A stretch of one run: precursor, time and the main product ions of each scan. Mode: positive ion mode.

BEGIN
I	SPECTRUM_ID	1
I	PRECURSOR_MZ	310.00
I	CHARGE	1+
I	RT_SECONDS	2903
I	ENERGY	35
#m/e;Relative (%)
309.60;100.0
268.70;0.1
307.25;0.1
195.79;0.1
247.75;0.1
251.93;0.1
249.84;0.1
END

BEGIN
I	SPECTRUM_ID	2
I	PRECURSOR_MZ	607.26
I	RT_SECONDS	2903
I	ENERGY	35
#m/e;Relative (%)
606.94;100.0
END

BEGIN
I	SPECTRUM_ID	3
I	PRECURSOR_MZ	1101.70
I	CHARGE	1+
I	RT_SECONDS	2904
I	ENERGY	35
#m/e;Relative (%)
665.94;100.0
1043.98;66.5
664.89;59.7
1084.23;56.1
893.01;23.7
647.00;15.4
648.01;14.2
891.92;13.1
485.91;7.0
484.97;6.9
970.94;6.0
860.10;5.4
834.98;3.8
608.08;3.4
875.95;3.1
989.20;3.0
END

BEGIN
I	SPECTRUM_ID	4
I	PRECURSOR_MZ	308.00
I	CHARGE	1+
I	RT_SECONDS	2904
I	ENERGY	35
#m/e;Relative (%)
289.91;100.0
266.81;32.3
243.90;14.8
249.83;13.7
150.92;11.1
248.78;10.1
271.96;9.8
182.79;8.8
170.02;6.6
203.88;6.5
139.83;6.0
END

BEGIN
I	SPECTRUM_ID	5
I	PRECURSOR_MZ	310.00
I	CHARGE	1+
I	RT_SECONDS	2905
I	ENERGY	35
#m/e;Relative (%)
267.73;100.0
292.97;25.6
249.80;8.2
300.09;4.9
225.83;4.0
251.98;3.7
292.11;3.2
END

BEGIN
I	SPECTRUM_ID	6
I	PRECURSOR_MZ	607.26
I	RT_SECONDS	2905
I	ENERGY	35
#m/e;Relative (%)
606.92;100.0
END

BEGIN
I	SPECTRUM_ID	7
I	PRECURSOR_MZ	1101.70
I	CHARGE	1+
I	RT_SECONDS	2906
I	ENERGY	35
#m/e;Relative (%)
665.90;100.0
1044.05;75.0
664.92;57.6
1084.22;47.2
892.99;26.6
647.99;16.3
891.99;12.0
647.02;10.3
485.87;9.9
484.90;8.4
834.56;5.0
971.27;4.3
606.97;3.7
875.03;3.5
607.93;3.4
1074.08;3.4
END

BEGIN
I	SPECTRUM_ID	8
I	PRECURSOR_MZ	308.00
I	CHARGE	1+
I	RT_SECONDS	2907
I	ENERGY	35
#m/e;Relative (%)
307.62;100.0
289.92;0.2
290.80;0.1
249.03;0.1
279.85;0.1
283.34;0.1
227.01;0.1
139.02;0.1
END

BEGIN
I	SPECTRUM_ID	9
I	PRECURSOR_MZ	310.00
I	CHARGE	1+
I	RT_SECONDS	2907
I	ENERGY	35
#m/e;Relative (%)
291.74;100.0
264.82;18.0
292.81;15.0
249.97;9.5
203.93;8.4
211.93;5.2
282.69;4.3
265.90;4.2
223.78;3.6
END

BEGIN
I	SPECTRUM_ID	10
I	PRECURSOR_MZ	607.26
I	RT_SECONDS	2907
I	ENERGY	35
#m/e;Relative (%)
606.96;100.0
END

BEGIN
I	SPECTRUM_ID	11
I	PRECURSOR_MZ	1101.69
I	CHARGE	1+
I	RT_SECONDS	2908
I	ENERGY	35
#m/e;Relative (%)
665.95;100.0
664.97;72.6
1044.13;58.1
1084.21;53.8
893.04;26.1
647.95;21.7
892.09;14.6
1043.43;11.6
646.82;10.5
484.90;9.3
485.89;7.1
607.13;6.6
860.08;5.7
891.36;5.6
971.16;5.2
833.90;3.8
745.94;3.8
834.92;3.2
END

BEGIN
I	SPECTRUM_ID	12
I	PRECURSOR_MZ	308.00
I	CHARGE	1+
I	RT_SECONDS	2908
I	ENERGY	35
#m/e;Relative (%)
289.75;100.0
290.76;75.9
287.32;58.7
243.84;27.3
276.87;21.6
298.23;12.2
271.04;10.3
189.96;8.6
231.75;5.7
233.92;5.1
168.85;3.5
END

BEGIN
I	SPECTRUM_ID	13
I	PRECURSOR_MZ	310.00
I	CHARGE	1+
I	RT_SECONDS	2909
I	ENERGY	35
#m/e;Relative (%)
291.99;100.0
291.24;72.5
268.92;43.8
249.80;32.1
251.76;29.2
281.94;19.7
296.77;16.8
286.22;14.9
241.77;14.5
156.82;13.7
233.94;13.1
273.21;12.5
264.00;11.2
266.06;8.5
289.77;6.1
215.90;5.1
END

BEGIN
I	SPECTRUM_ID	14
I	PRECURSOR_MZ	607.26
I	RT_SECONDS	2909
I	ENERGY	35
#m/e;Relative (%)
606.95;100.0
END

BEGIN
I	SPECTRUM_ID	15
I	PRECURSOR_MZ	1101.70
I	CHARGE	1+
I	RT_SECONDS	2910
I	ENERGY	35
#m/e;Relative (%)
665.92;100.0
1044.11;66.1
664.91;58.3
1084.21;50.4
892.98;24.7
648.02;17.7
892.06;14.4
646.94;12.9
484.87;11.5
485.92;8.3
971.17;6.1
1083.60;5.8
1043.40;5.6
859.98;5.5
607.91;3.5
834.87;3.1
END

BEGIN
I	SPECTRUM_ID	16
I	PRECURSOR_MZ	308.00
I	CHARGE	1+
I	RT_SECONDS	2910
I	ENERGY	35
#m/e;Relative (%)
290.79;100.0
272.26;30.9
281.77;30.4
199.92;24.8
222.76;8.1
168.12;5.5
98.96;4.8
158.83;4.4
END

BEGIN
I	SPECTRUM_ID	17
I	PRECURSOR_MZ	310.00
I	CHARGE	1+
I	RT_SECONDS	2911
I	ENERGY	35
#m/e;Relative (%)
291.74;100.0
252.03;27.3
281.76;7.5
169.90;7.3
250.31;6.6
300.79;6.6
226.88;6.5
183.88;5.7
END

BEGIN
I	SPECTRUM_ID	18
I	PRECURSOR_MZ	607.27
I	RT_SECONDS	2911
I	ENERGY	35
#m/e;Relative (%)
606.95;100.0
END

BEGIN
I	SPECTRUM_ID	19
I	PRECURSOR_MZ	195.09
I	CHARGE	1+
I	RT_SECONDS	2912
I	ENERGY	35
#m/e;Relative (%)
176.89;100.0
171.85;47.2
END

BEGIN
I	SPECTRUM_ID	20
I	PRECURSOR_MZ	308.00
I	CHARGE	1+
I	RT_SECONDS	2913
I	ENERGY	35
#m/e;Relative (%)
290.72;100.0
154.85;83.2
263.83;79.8
280.86;72.1
286.78;71.0
248.16;57.3
287.74;35.6
223.78;33.2
244.97;32.8
172.88;28.0
173.82;24.9
193.81;22.8
178.90;11.8
END

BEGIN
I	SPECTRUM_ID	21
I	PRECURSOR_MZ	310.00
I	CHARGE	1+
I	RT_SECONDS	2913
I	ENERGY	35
#m/e;Relative (%)
291.82;100.0
281.78;30.0
274.00;8.8
263.91;6.2
257.06;5.7
155.86;5.7
249.73;5.1
171.92;4.7
140.87;3.7
290.93;3.0
END

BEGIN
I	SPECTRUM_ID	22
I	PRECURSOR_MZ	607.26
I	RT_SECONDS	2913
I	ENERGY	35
#m/e;Relative (%)
607.00;100.0
END

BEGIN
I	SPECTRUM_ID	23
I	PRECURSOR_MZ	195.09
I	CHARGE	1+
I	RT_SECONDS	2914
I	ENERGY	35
#m/e;Relative (%)
177.03;100.0
END

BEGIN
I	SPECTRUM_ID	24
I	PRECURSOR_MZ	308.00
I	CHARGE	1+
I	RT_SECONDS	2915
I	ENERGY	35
#m/e;Relative (%)
307.61;100.0
289.90;0.2
290.87;0.2
266.71;0.1
272.71;0.1
271.91;0.1
296.15;0.1
286.88;0.1
216.76;0.1
247.79;0.1
261.28;0.1
287.86;0.1
168.81;0.1
244.04;0.1
END

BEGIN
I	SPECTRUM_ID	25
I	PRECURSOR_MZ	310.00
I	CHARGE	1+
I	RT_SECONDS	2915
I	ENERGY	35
#m/e;Relative (%)
309.60;100.0
291.94;0.1
288.96;0.1
290.97;0.1
292.87;0.1
198.22;0.1
267.01;0.1
250.99;0.1
249.07;0.1
225.95;0.1
126.92;0.1
289.77;0.1
282.09;0.1
251.99;0.1
END

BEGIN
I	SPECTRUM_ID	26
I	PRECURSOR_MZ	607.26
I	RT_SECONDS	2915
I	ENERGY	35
#m/e;Relative (%)
606.95;100.0
END

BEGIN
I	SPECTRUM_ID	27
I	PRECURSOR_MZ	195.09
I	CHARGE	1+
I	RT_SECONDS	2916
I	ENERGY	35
#m/e;Relative (%)
110.90;100.0
END

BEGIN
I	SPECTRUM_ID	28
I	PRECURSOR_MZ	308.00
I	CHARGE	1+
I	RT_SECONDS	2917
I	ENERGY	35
#m/e;Relative (%)
307.60;100.0
289.71;0.1
279.79;0.1
299.34;0.1
290.86;0.1
241.95;0.1
272.84;0.1
263.79;0.1
298.10;0.1
247.81;0.1
253.72;0.1
261.83;0.1
222.86;0.1
281.12;0.1
141.91;0.1
234.89;0.1
END

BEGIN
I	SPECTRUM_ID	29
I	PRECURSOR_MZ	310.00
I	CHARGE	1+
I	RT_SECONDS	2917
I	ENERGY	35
#m/e;Relative (%)
291.81;100.0
292.81;76.6
249.78;43.3
291.08;30.8
251.72;24.6
303.37;16.4
271.74;14.8
282.87;11.7
286.20;7.3
231.83;6.0
246.92;5.4
END

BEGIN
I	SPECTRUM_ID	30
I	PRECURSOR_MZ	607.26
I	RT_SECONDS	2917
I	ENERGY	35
#m/e;Relative (%)
606.95;100.0
END

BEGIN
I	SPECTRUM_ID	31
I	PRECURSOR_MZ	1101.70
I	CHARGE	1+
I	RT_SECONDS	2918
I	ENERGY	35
#m/e;Relative (%)
665.94;100.0
1043.99;66.6
664.95;65.8
1084.16;47.9
893.06;24.8
647.96;21.6
892.06;10.2
646.82;9.6
485.01;8.3
485.98;5.9
971.10;5.6
859.99;5.5
608.02;4.2
607.07;3.4
1085.19;3.1
END

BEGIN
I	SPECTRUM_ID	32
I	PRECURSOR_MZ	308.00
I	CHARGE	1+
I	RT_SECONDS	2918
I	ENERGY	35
#m/e;Relative (%)
289.82;100.0
279.79;49.7
272.70;25.0
290.80;22.7
249.78;22.2
182.86;14.5
136.99;7.2
289.13;4.9
247.80;4.7
276.79;4.4
227.75;3.9
END

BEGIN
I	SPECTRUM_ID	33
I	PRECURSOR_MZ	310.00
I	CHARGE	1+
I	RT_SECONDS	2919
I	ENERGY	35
#m/e;Relative (%)
291.82;100.0
291.09;38.8
282.84;12.6
263.75;11.9
289.05;7.7
123.92;7.6
281.70;7.6
193.05;6.9
END

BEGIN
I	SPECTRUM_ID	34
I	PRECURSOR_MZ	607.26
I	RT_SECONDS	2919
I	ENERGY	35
#m/e;Relative (%)
606.91;100.0
END

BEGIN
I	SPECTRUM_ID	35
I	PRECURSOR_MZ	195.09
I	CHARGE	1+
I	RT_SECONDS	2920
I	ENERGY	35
#m/e;Relative (%)
148.85;100.0
END

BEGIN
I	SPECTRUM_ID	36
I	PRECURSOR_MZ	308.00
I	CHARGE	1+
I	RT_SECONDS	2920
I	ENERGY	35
#m/e;Relative (%)
307.63;100.0
290.13;0.1
290.84;0.1
296.11;0.1
298.88;0.1
174.79;0.1
287.19;0.1
207.80;0.1
278.94;0.1
117.96;0.1
212.97;0.1
262.05;0.1
END

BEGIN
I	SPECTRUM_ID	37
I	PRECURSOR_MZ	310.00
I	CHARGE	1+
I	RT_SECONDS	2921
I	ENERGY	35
#m/e;Relative (%)
309.60;100.0
291.69;0.1
297.81;0.1
281.78;0.1
268.72;0.1
289.79;0.1
292.68;0.1
295.19;0.1
252.00;0.1
273.74;0.1
226.85;0.1
237.78;0.1
307.90;0.1
241.77;0.1
END

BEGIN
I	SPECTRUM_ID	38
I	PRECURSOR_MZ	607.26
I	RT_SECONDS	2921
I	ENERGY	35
#m/e;Relative (%)
606.92;100.0
END

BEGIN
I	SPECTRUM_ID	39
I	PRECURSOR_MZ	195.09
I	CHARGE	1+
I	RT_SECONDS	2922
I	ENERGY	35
#m/e;Relative (%)
176.81;100.0
END

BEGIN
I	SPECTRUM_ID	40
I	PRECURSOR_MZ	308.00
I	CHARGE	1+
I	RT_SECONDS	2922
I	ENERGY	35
#m/e;Relative (%)
279.87;100.0
296.08;35.4
243.85;12.0
280.87;10.1
248.83;7.6
122.83;7.1
END

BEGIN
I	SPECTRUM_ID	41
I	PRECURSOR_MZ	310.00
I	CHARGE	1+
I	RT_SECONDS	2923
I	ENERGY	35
#m/e;Relative (%)
309.61;100.0
291.72;0.1
268.83;0.1
251.87;0.1
289.26;0.1
273.76;0.1
234.04;0.1
292.72;0.1
290.74;0.1
248.75;0.1
301.30;0.1
180.83;0.1
138.91;0.1
241.87;0.1
279.98;0.1
255.86;0.1
226.16;0.1
266.23;0.1
END

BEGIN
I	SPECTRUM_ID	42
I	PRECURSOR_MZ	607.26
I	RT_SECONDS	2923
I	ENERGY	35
#m/e;Relative (%)
606.91;100.0
END

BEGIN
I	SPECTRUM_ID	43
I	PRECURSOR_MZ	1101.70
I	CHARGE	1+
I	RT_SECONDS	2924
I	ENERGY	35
#m/e;Relative (%)
665.94;100.0
1044.06;62.9
664.92;62.6
1084.17;47.4
893.04;22.7
647.95;21.8
646.92;14.3
892.14;12.2
485.87;9.4
1043.33;8.5
860.06;6.8
484.88;6.3
971.32;5.0
1074.09;3.8
607.96;3.7
606.95;3.3
891.22;3.3
874.80;3.1
END

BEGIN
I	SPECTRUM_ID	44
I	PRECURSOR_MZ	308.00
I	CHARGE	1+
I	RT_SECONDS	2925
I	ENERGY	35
#m/e;Relative (%)
272.14;100.0
289.79;61.5
280.31;40.7
298.76;29.9
290.71;29.3
247.82;16.4
241.98;14.1
186.87;14.0
171.88;10.5
209.25;10.0
259.95;8.0
272.79;7.0
END

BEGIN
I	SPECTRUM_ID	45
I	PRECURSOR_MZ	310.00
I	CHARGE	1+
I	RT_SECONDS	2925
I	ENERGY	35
#m/e;Relative (%)
309.62;100.0
268.78;0.1
291.75;0.1
251.92;0.1
281.82;0.1
289.75;0.1
295.77;0.1
187.91;0.1
193.86;0.1
171.82;0.1
150.85;0.1
246.05;0.1
249.72;0.1
264.93;0.1
171.03;0.1
236.85;0.1
237.98;0.1
END

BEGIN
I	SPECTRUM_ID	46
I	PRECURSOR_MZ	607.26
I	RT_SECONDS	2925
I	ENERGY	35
#m/e;Relative (%)
606.94;100.0
END

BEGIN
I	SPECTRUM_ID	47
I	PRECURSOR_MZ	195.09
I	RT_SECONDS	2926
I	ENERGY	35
#m/e;Relative (%)
177.79;100.0
END

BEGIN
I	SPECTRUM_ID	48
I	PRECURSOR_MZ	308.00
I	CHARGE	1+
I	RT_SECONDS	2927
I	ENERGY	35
#m/e;Relative (%)
290.73;100.0
266.77;57.4
289.70;53.2
279.73;48.8
272.22;31.3
289.03;15.7
278.33;8.3
186.89;7.6
280.93;7.3
261.96;5.9
270.01;5.6
167.96;5.2
246.75;3.7
254.76;3.3
END

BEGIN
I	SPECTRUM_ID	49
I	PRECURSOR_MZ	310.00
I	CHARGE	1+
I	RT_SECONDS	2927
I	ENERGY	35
#m/e;Relative (%)
292.10;100.0
268.71;55.8
237.83;21.6
251.73;13.0
281.80;12.9
274.80;9.8
292.86;7.7
180.80;6.6
266.72;6.0
302.86;5.2
152.85;3.8
269.31;3.4
END

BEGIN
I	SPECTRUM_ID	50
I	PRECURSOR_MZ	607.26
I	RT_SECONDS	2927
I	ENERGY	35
#m/e;Relative (%)
606.97;100.0
END

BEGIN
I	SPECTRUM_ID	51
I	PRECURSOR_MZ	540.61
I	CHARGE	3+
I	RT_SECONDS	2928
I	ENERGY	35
#m/e;Relative (%)
534.69;100.0
736.16;19.1
END

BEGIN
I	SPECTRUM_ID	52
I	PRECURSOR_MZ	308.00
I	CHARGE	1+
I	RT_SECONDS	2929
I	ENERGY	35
#m/e;Relative (%)
289.88;100.0
290.74;49.5
266.90;44.0
272.85;29.9
277.74;29.3
262.17;27.1
269.83;17.9
231.79;10.0
250.00;8.1
163.00;6.5
END

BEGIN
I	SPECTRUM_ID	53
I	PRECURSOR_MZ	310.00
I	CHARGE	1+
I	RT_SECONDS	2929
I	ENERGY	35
#m/e;Relative (%)
291.73;100.0
282.74;65.1
288.85;36.7
292.88;36.3
281.77;25.9
228.74;14.0
279.78;11.8
153.93;8.2
274.80;7.4
252.01;7.0
250.82;6.5
END

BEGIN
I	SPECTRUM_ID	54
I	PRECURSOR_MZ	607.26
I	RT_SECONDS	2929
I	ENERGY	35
#m/e;Relative (%)
606.95;100.0
END

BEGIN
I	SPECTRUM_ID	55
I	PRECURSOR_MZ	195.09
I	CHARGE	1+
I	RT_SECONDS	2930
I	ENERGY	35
#m/e;Relative (%)
158.87;100.0
END

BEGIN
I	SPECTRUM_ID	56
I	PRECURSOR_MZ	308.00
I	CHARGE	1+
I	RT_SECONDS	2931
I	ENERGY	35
#m/e;Relative (%)
307.60;100.0
290.71;0.1
257.22;0.1
259.17;0.1
248.25;0.1
249.82;0.1
272.73;0.1
239.99;0.1
163.81;0.1
220.77;0.1
END

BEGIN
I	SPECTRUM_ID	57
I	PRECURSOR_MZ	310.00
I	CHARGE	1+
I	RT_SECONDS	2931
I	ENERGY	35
#m/e;Relative (%)
309.64;100.0
292.99;0.1
291.88;0.1
273.93;0.1
291.16;0.1
263.78;0.1
251.83;0.1
268.72;0.1
307.01;0.1
211.88;0.1
300.74;0.1
END

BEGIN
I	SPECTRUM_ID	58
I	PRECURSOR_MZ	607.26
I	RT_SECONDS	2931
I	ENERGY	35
#m/e;Relative (%)
606.90;100.0
END

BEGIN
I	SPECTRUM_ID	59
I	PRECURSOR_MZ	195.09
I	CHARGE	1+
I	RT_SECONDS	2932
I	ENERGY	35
#m/e;Relative (%)
194.71;100.0
END

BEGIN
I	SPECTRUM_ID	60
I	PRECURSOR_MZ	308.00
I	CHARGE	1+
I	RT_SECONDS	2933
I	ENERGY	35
#m/e;Relative (%)
307.62;100.0
289.79;0.1
279.69;0.1
290.85;0.1
276.82;0.1
209.06;0.1
287.35;0.1
230.74;0.1
271.73;0.1
273.23;0.1
238.78;0.1
172.10;0.1
168.94;0.1
233.97;0.1
243.20;0.1
136.89;0.1
END

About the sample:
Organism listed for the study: Solanum lycopersicum
MS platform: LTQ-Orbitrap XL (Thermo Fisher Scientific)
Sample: organism: Solanum lycopersicum; cultivar: Micro-Tom; dev stage: stage 4 fruit
Project: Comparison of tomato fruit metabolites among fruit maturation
